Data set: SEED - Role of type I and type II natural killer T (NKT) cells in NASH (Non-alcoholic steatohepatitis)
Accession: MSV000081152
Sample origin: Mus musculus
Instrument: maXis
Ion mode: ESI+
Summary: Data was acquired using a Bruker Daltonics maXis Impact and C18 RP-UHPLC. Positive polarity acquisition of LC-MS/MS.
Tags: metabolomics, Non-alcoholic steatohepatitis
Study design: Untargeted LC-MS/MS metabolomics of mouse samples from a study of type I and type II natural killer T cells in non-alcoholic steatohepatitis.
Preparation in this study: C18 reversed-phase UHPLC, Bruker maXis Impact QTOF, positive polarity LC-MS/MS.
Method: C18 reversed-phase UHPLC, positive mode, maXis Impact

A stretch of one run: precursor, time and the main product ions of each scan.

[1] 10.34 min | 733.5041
81.032: 2
87.046: 6
99.084: 3
115.077: 4
157.126: 12
158.969: 4
215.166: 4
226.955: 6
264.185: 2
273.214: 2
353.230: 2
371.240: 4
429.282: 3
710.496: 2
711.501: 2
731.527: 3
733.503: 100

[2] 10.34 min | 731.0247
87.046: 8
99.083: 12
117.095: 9
157.125: 65
158.968: 20
175.134: 8
177.122: 8
206.141: 14
215.172: 7
216.926: 9
226.954: 10
293.209: 7
487.344: 7
660.599: 9
661.603: 9
704.484: 9
710.497: 9
710.993: 11
727.485: 82
727.987: 100
728.225: 7
728.491: 45
728.999: 13
729.497: 7

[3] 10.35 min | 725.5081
87.045: 14
101.101: 7
115.077: 6
117.092: 15
157.124: 21
158.130: 5
175.137: 8
216.924: 16
218.925: 6
226.957: 15
309.281: 7
313.207: 8
380.245: 9
389.260: 12
409.270: 5
447.303: 12
467.320: 10
467.822: 6
496.344: 8
505.348: 10
525.352: 5
525.850: 5
555.888: 5
563.387: 7
612.430: 7
621.427: 9
679.472: 7
725.510: 100

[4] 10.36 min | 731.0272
81.033: 12
87.046: 12
90.979: 8
99.083: 24
117.093: 11
157.125: 94
158.130: 13
158.969: 16
177.122: 7
206.146: 8
215.170: 19
218.928: 8
226.954: 10
295.194: 10
353.238: 13
429.290: 9
710.494: 11
710.994: 10
727.485: 100
727.985: 81
728.488: 60
728.989: 15
729.498: 21

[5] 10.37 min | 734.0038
81.033: 2
87.045: 3
99.083: 2
115.078: 4
157.126: 14
158.130: 2
158.967: 5
177.119: 4
206.143: 3
215.172: 2
226.957: 8
353.238: 2
371.246: 3
429.292: 2
678.599: 3
689.467: 2
710.497: 2
711.005: 3
731.516: 2
734.006: 100

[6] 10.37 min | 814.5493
87.046: 21
99.084: 3
117.094: 2
157.123: 2
200.128: 6
203.132: 7
216.926: 4
226.953: 2
229.151: 2
261.173: 4
359.207: 2
417.253: 2
475.301: 3
649.419: 3
678.606: 3
733.503: 6
733.997: 4
812.075: 4
814.547: 100

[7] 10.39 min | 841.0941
81.033: 12
87.046: 100
88.045: 5
117.093: 21
145.088: 7
175.136: 11
200.125: 33
203.131: 32
216.930: 5
226.956: 8
229.142: 8
233.174: 11
258.169: 6
261.175: 11
287.181: 6
291.221: 6
313.206: 6
319.210: 9
341.199: 10
417.255: 6
533.354: 6
756.498: 9
757.007: 7
821.547: 5
839.556: 5
841.086: 20

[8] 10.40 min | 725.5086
87.045: 22
90.979: 9
117.092: 9
145.087: 7
157.126: 14
158.964: 7
175.132: 7
186.128: 6
216.925: 13
218.927: 7
226.954: 21
233.176: 8
258.170: 6
380.255: 10
389.253: 9
438.298: 14
447.300: 9
467.307: 6
467.819: 10
496.347: 8
525.362: 6
563.383: 6
612.435: 8
621.428: 8
679.479: 6
725.507: 100

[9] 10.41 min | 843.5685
81.033: 1
87.046: 19
99.083: 1
117.092: 1
145.089: 2
157.128: 1
200.126: 3
203.131: 7
204.136: 1
226.956: 1
229.146: 2
258.167: 2
261.173: 3
262.177: 1
319.217: 3
341.198: 2
359.207: 1
399.238: 1
417.252: 2
475.296: 2
533.336: 1
591.377: 1
820.561: 1
824.571: 1
841.089: 3
841.254: 1
841.593: 5
843.571: 100

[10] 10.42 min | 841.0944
81.033: 5
87.046: 100
88.049: 7
99.081: 5
115.076: 5
117.092: 13
145.089: 17
157.127: 6
175.136: 15
200.125: 28
203.129: 37
226.955: 5
229.147: 6
233.181: 14
258.166: 8
261.171: 21
316.219: 6
319.212: 8
341.199: 11
399.238: 7
417.249: 7
475.296: 8
591.379: 6
765.511: 7
820.555: 6
821.558: 7
823.549: 5
841.097: 18

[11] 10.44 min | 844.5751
87.045: 37
88.052: 2
99.082: 1
145.087: 6
157.127: 3
200.126: 9
203.131: 14
204.135: 1
229.145: 2
258.165: 3
261.174: 6
319.219: 3
341.198: 4
417.256: 4
475.291: 3
515.329: 2
533.349: 2
591.386: 1
649.423: 2
707.470: 3
820.568: 2
823.562: 3
841.595: 7
842.094: 5
842.588: 2
844.573: 100

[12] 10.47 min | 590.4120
80.950: 3
90.979: 9
158.967: 9
184.892: 6
216.925: 10
218.928: 3
226.953: 11
310.313: 5
447.295: 6
587.432: 4
587.557: 100
588.388: 13
588.560: 41
588.897: 8
590.410: 80

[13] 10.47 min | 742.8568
81.033: 17
87.046: 100
117.092: 19
145.085: 11
175.137: 21
186.127: 11
200.125: 29
203.128: 16
216.928: 27
226.954: 13
229.147: 18
261.169: 16
359.211: 11
475.295: 14
729.186: 15

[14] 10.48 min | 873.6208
99.083: 6
117.091: 5
157.105: 9
158.966: 2
175.136: 7
186.126: 4
215.148: 2
226.954: 8
233.180: 3
244.170: 2
255.157: 2
313.202: 3
389.257: 5
447.297: 8
503.324: 3
505.342: 6
563.386: 6
621.425: 4
622.431: 3
679.476: 4
680.475: 3
737.522: 3
795.562: 6
843.567: 9
844.063: 6
844.572: 5
853.607: 4
873.616: 100

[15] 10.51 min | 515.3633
90.979: 13
184.892: 8
226.956: 5
469.323: 6
515.362: 100

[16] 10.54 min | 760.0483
87.047: 8
90.980: 10
99.082: 10
115.076: 7
157.126: 74
158.131: 11
175.136: 7
215.167: 22
216.926: 26
226.953: 27
342.782: 10
371.250: 13
727.991: 9
739.526: 11
740.528: 8
756.504: 58
757.008: 100
757.514: 53
758.004: 15
758.523: 12

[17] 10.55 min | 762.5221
87.046: 2
99.081: 4
115.076: 2
157.125: 14
158.126: 2
158.963: 3
177.119: 2
215.167: 5
216.926: 3
226.955: 6
352.811: 2
353.249: 2
371.243: 2
429.287: 2
469.314: 2
603.428: 2
739.539: 2
740.030: 5
744.178: 3
744.515: 2
744.845: 2
760.058: 2
760.864: 2
762.525: 100

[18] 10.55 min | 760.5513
87.045: 21
99.082: 32
115.079: 14
157.126: 100
158.129: 11
158.967: 16
175.136: 10
177.121: 17
206.147: 13
215.166: 24
216.927: 18
226.957: 24
233.177: 14
273.214: 12
352.808: 16
371.253: 20
488.787: 11
727.492: 17
727.983: 17
739.525: 11
740.026: 18
756.512: 18
757.010: 71
757.508: 76
758.004: 32
758.498: 15
760.547: 15

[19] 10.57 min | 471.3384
90.977: 5
471.338: 100

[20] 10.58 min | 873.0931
81.032: 1
87.045: 24
99.082: 2
115.077: 1
145.088: 4
157.127: 2
200.125: 6
203.131: 8
226.955: 4
229.147: 2
233.178: 1
258.168: 2
261.175: 3
319.219: 2
362.930: 1
389.260: 2
399.242: 1
415.238: 1
417.251: 3
429.293: 1
707.459: 2
823.549: 2
849.588: 2
850.096: 1
870.108: 3
870.606: 7
871.125: 4
873.094: 100

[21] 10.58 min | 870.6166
81.033: 6
87.046: 100
88.049: 5
99.081: 7
117.093: 18
145.088: 18
146.092: 4
157.125: 7
175.134: 7
200.124: 18
203.131: 25
226.957: 9
229.147: 13
233.176: 5
258.166: 10
261.174: 26
319.214: 8
341.196: 6
377.251: 4
399.246: 5
417.247: 12
430.921: 5
475.291: 7
573.363: 5
707.462: 6
849.593: 5
868.131: 5
870.618: 19

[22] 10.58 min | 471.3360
216.924: 5
468.548: 5
471.335: 100

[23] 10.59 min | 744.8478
87.046: 31
99.081: 4
117.092: 7
157.124: 5
175.136: 7
200.127: 5
203.130: 10
204.138: 5
216.928: 10
226.953: 7
261.179: 6
359.205: 4
365.230: 6
380.250: 4
423.770: 4
467.319: 4
481.323: 6
496.340: 5
501.336: 5
597.406: 5
713.487: 4
729.512: 4
742.004: 4
742.495: 6
743.000: 5
744.846: 100

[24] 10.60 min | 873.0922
87.046: 20
88.049: 1
117.093: 2
145.088: 3
157.125: 1
175.135: 2
200.125: 5
203.130: 10
204.135: 2
216.928: 1
226.953: 3
229.147: 3
258.168: 1
261.172: 3
310.292: 1
319.216: 3
341.197: 1
359.214: 1
417.252: 1
475.298: 2
591.382: 1
649.419: 1
765.507: 1
823.552: 1
870.117: 5
870.614: 4
871.120: 2
873.096: 100

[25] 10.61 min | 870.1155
81.032: 8
87.046: 100
88.049: 5
99.084: 5
117.093: 18
145.088: 13
157.125: 8
175.136: 10
200.123: 24
203.131: 49
226.955: 9
229.145: 14
233.178: 8
261.173: 18
319.218: 8
341.200: 9
417.249: 7
457.284: 5
475.294: 10
591.378: 6
649.430: 4
679.485: 4
707.477: 6
823.549: 5
849.588: 5
867.625: 6
870.112: 22

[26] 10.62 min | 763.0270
99.082: 8
115.075: 6
157.125: 16
158.966: 11
215.168: 7
216.927: 7
226.957: 20
352.802: 7
744.164: 7
744.503: 19
744.839: 10
763.025: 100

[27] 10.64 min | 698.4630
87.046: 5
158.966: 26
216.927: 6
226.954: 42
698.463: 100

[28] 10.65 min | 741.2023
81.031: 9
87.045: 100
117.093: 32
145.089: 14
157.122: 11
200.123: 13
203.128: 24
216.927: 24
226.954: 10
229.146: 22
233.175: 13
261.175: 13
313.205: 10
394.252: 10
409.273: 11
417.257: 17
423.277: 14
475.301: 9
510.338: 12
510.840: 12
597.404: 11
621.426: 15
626.426: 16
707.459: 10
729.505: 11
737.464: 16
737.520: 13

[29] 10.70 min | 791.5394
87.047: 3
99.083: 6
117.094: 4
157.125: 23
158.131: 3
206.142: 4
216.925: 10
226.955: 8
352.901: 4
789.077: 3
791.546: 100

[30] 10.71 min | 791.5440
87.046: 3
99.082: 4
117.093: 3
157.124: 14
158.968: 3
177.125: 3
215.167: 6
216.925: 6
218.923: 3
226.955: 10
284.819: 4
371.245: 3
411.272: 2
429.296: 5
789.495: 2
789.558: 3
791.544: 100

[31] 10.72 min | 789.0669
87.046: 19
99.080: 19
157.125: 100
158.968: 17
177.120: 10
206.148: 8
215.165: 12
216.925: 25
218.919: 11
226.956: 13
352.903: 8
785.528: 68
786.028: 74
786.535: 68
787.044: 20
787.538: 17

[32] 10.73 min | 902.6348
87.044: 12
88.047: 3
99.085: 3
117.094: 5
157.125: 4
175.136: 6
186.129: 3
200.127: 6
203.133: 5
215.149: 3
226.956: 9
233.183: 4
261.172: 3
447.289: 6
505.343: 6
563.387: 5
621.433: 5
623.258: 3
679.466: 3
737.510: 4
796.565: 3
872.590: 4
873.091: 3
899.143: 5
899.650: 3
900.142: 3
900.635: 3
902.629: 100

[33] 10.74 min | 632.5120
90.978: 10
151.077: 9
158.966: 24
202.124: 11
226.955: 20
309.285: 2
338.183: 2
339.180: 3
349.183: 7
354.216: 3
366.207: 4
367.223: 4
415.366: 3
609.433: 4
609.754: 5
614.480: 2
616.368: 4
616.411: 5
616.482: 100
617.485: 47
618.490: 12
619.490: 5
629.442: 3
629.562: 3
630.429: 2
630.497: 2
632.512: 92

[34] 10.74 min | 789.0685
81.033: 9
87.045: 14
99.082: 24
100.086: 9
117.092: 10
157.124: 69
158.967: 8
215.167: 24
216.926: 14
218.921: 10
226.955: 27
235.173: 13
273.210: 16
756.491: 12
757.003: 15
768.546: 10
769.048: 10
785.523: 100
786.025: 77
786.529: 51
787.038: 19
789.068: 16

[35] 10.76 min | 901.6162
81.032: 2
87.045: 20
88.049: 2
99.082: 2
117.093: 5
145.089: 5
157.127: 2
175.136: 4
200.126: 8
203.131: 10
226.954: 6
229.139: 2
233.178: 2
258.169: 3
261.174: 4
273.198: 2
283.270: 2
362.927: 2
399.239: 2
417.252: 2
447.303: 3
563.392: 2
621.426: 2
679.460: 2
899.136: 6
899.639: 4
899.944: 2
901.613: 100

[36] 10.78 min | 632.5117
87.043: 2
90.979: 5
151.076: 3
158.966: 8
202.126: 8
205.122: 2
226.956: 14
294.945: 2
349.184: 3
366.209: 3
367.216: 3
615.462: 2
616.480: 100
617.485: 40
618.485: 9
619.500: 2
629.106: 6
629.442: 2
629.569: 3
629.771: 2
632.513: 87

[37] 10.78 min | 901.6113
87.045: 22
99.082: 2
117.094: 3
145.089: 2
175.134: 2
200.125: 7
203.131: 9
226.954: 3
229.148: 1
233.180: 1
258.166: 1
261.171: 5
287.185: 1
316.215: 1
319.217: 3
341.200: 1
399.244: 1
417.255: 1
447.298: 1
475.283: 2
563.389: 1
679.469: 1
737.510: 1
765.509: 2
881.599: 1
899.131: 6
899.634: 6
901.614: 100

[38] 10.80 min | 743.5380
87.045: 98
99.082: 36
117.092: 55
175.134: 100
186.126: 39
200.125: 36
203.130: 36
216.925: 50
226.954: 54
233.176: 28
261.175: 34
331.215: 30
438.295: 42
438.802: 30
447.298: 73
467.326: 28
468.326: 45
475.290: 31
496.850: 29
505.344: 43
506.345: 27
525.349: 31
554.377: 41
621.416: 28
679.459: 45
729.167: 30
737.510: 74
741.993: 29

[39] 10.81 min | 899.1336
87.046: 100
88.047: 5
99.082: 16
117.093: 14
145.088: 12
157.125: 6
175.135: 13
200.123: 23
203.131: 38
204.138: 5
216.923: 8
218.923: 5
226.954: 13
229.147: 10
233.175: 14
258.168: 6
261.173: 17
319.220: 9
341.193: 5
399.241: 6
417.253: 4
475.298: 6
533.331: 5
795.558: 5
878.604: 5
897.153: 6
897.594: 6
899.132: 34

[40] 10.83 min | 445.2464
90.980: 11
107.969: 8
158.968: 5
184.891: 5
399.244: 13
400.245: 6
443.303: 17
443.339: 21
445.246: 100

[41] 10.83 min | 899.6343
81.032: 12
87.046: 100
117.093: 14
145.087: 7
158.967: 9
175.134: 10
200.125: 20
203.129: 41
226.958: 30
229.145: 14
233.176: 11
258.168: 8
261.174: 15
287.193: 8
309.281: 9
319.212: 6
359.208: 8
399.252: 6
417.245: 10
475.293: 17
533.337: 7
591.374: 10
592.379: 7
649.419: 6
650.439: 6
707.474: 7
897.580: 8
899.639: 20

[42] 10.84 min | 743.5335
87.047: 69
99.081: 57
115.078: 55
117.093: 68
157.124: 63
175.136: 91
186.126: 43
203.131: 36
233.178: 40
309.288: 30
313.201: 32
342.226: 36
351.225: 47
389.253: 38
409.275: 42
438.296: 100
447.303: 87
467.324: 48
467.819: 55
496.335: 83
496.834: 49
505.343: 38
621.421: 41
679.469: 38
728.844: 41
737.509: 46
738.544: 42
741.490: 49

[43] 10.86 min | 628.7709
90.977: 4
117.093: 3
151.082: 2
158.966: 11
175.136: 3
184.889: 2
202.125: 8
216.926: 7
226.953: 10
366.212: 6
387.239: 3
389.257: 3
467.321: 3
505.339: 2
616.481: 100
617.482: 28
625.399: 3
625.914: 3
626.405: 3
628.771: 39

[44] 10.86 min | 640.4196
133.090: 6
157.124: 5
158.966: 7
216.928: 6
640.417: 100

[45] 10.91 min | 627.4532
90.977: 18
117.095: 7
158.966: 16
175.136: 8
216.926: 18
218.928: 10
226.953: 43
284.811: 10
313.201: 14
352.789: 7
389.253: 19
409.270: 7
438.298: 10
438.801: 7
447.301: 21
467.816: 9
496.333: 10
505.338: 9
525.864: 7
563.383: 15
616.481: 100
617.473: 8
621.425: 20
624.035: 8
625.039: 9
625.314: 12
625.405: 11
625.909: 11

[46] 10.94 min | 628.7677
90.978: 4
117.093: 5
157.105: 2
157.125: 2
158.967: 7
216.929: 3
226.953: 9
233.179: 2
313.203: 2
331.214: 3
380.255: 5
389.257: 8
409.270: 4
429.292: 2
438.293: 4
447.298: 4
448.303: 3
467.314: 2
496.334: 2
505.331: 3
525.357: 3
563.382: 4
616.481: 33
617.475: 7
621.420: 4
625.398: 2
628.768: 100

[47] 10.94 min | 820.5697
87.045: 4
99.082: 7
115.075: 3
157.124: 10
158.967: 4
175.137: 3
177.121: 4
203.130: 3
206.144: 4
215.165: 4
216.923: 4
226.953: 11
371.249: 3
546.369: 2
763.524: 5
785.515: 3
786.029: 2
817.214: 3
818.588: 4
820.564: 100

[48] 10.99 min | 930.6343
81.032: 2
87.046: 22
99.081: 2
117.096: 2
145.086: 3
157.127: 2
200.124: 7
203.129: 9
226.955: 4
229.147: 3
233.181: 3
261.172: 8
287.187: 2
309.281: 4
399.235: 2
417.253: 2
447.304: 2
505.336: 2
563.380: 2
679.466: 2
737.510: 4
823.556: 2
844.077: 2
881.602: 2
928.156: 8
928.317: 2
928.639: 7
930.631: 100

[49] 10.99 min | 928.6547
87.045: 100
117.091: 18
145.089: 14
175.136: 23
200.123: 30
203.129: 44
204.137: 8
216.928: 9
226.955: 20
229.149: 9
233.175: 13
258.166: 13
261.172: 19
283.269: 10
291.222: 10
309.282: 20
341.194: 8
359.216: 8
399.233: 7
420.892: 8
563.381: 8
795.545: 8
881.604: 9
925.979: 28
926.309: 8
926.652: 10
928.648: 35

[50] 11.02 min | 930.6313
87.046: 14
88.050: 2
99.084: 2
115.076: 2
117.092: 3
145.089: 4
157.101: 2
157.123: 3
176.140: 2
200.123: 7
203.132: 8
216.924: 2
226.957: 3
229.142: 4
261.174: 2
283.264: 2
309.284: 5
341.198: 2
352.903: 2
417.253: 2
447.296: 1
505.337: 2
591.369: 2
621.429: 2
707.463: 2
928.158: 7
928.657: 8
930.633: 100

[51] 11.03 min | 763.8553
87.045: 25
90.980: 3
117.092: 6
158.966: 5
203.130: 7
204.137: 4
216.924: 4
226.955: 21
255.163: 4
261.175: 4
394.763: 3
510.342: 4
568.375: 4
704.626: 8
744.847: 7
745.190: 11
745.520: 5
748.187: 5
761.495: 3
763.856: 100
